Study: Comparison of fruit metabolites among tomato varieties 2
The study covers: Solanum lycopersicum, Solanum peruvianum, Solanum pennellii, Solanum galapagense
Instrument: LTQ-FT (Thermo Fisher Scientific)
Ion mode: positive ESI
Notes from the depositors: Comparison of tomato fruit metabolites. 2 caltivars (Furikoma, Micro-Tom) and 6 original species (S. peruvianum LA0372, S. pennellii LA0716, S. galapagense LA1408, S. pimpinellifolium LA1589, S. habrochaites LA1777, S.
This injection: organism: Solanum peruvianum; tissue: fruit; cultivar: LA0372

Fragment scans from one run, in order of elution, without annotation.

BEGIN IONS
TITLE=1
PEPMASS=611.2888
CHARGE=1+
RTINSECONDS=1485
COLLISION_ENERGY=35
195.1249 117
196.1339 97
236.2057 82
366.2584 88
367.2701 109
368.2776 66
369.2341 66
370.1951 86
397.1755 277
398.2842 576
399.2817 865
437.2548 131
438.1954 145
448.4395 266
449.2834 614
450.2109 999
579.2244 492
593.2481 235
END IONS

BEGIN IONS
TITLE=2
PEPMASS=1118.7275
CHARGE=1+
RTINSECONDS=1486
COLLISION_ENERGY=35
365.3495 311
579.2908 118
714.7286 562
876.1790 109
909.3568 138
956.3069 999
999.3741 719
1044.1764 158
1100.8350 168
END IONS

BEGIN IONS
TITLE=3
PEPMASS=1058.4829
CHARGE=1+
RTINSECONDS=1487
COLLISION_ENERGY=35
422.3696 92
440.2849 999
602.3586 183
926.4653 123
END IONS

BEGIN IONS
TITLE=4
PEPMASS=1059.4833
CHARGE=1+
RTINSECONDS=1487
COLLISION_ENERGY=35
422.2321 102
423.3364 82
440.3462 999
441.4401 791
602.3887 176
603.3421 213
926.4150 68
927.4551 193
END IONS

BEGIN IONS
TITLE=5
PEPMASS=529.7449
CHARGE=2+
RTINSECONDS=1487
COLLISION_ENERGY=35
219.4588 417
227.4032 322
273.3607 616
289.1966 296
293.3185 999
367.1426 317
389.1636 483
413.0723 417
442.2170 405
443.0041 879
457.3867 369
482.5293 610
510.9617 438
511.9146 473
514.5674 330
594.5190 309
663.3372 404
702.0502 338
END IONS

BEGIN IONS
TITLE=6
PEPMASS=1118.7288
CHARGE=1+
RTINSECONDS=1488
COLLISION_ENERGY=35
746.3922 543
794.4905 201
850.2181 367
915.8926 366
935.6901 116
944.1271 546
955.8495 828
987.4578 153
995.1841 148
1035.0620 89
1072.7487 153
1074.3762 472
1088.2520 999
END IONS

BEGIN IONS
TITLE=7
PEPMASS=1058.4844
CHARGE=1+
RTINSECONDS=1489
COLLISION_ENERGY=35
422.2895 105
440.2663 999
602.4409 187
926.4772 133
END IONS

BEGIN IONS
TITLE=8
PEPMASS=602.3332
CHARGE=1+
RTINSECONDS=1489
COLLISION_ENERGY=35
255.3210 136
422.3870 131
423.3409 46
440.3209 999
441.2728 210
END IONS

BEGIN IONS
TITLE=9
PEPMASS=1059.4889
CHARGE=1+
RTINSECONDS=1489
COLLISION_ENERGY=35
422.3177 129
423.3761 191
440.3302 918
441.3444 999
602.3977 155
603.4611 172
896.8701 60
927.4545 266
END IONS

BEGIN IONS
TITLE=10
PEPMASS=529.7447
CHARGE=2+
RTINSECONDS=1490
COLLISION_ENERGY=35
209.4295 194
342.4348 379
367.7321 375
389.0992 206
424.7946 250
439.3818 185
457.0920 279
467.2071 188
474.4258 425
486.1796 173
498.0551 192
511.1960 999
512.0792 402
520.0806 443
521.0119 655
605.5328 445
820.6663 198
906.1816 187
END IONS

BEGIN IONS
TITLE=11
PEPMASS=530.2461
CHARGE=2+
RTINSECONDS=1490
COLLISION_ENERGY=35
392.2405 243
441.1733 699
442.3007 427
443.1238 312
444.5446 276
446.7098 195
463.5811 680
474.2957 602
482.5264 364
494.4514 202
495.1741 174
511.5932 360
512.2304 999
513.2240 353
520.8672 443
544.1171 639
765.1902 523
875.1599 193
END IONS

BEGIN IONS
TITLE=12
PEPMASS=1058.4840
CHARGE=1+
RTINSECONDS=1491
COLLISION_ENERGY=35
422.2590 155
440.3412 999
602.3805 255
926.4219 141
END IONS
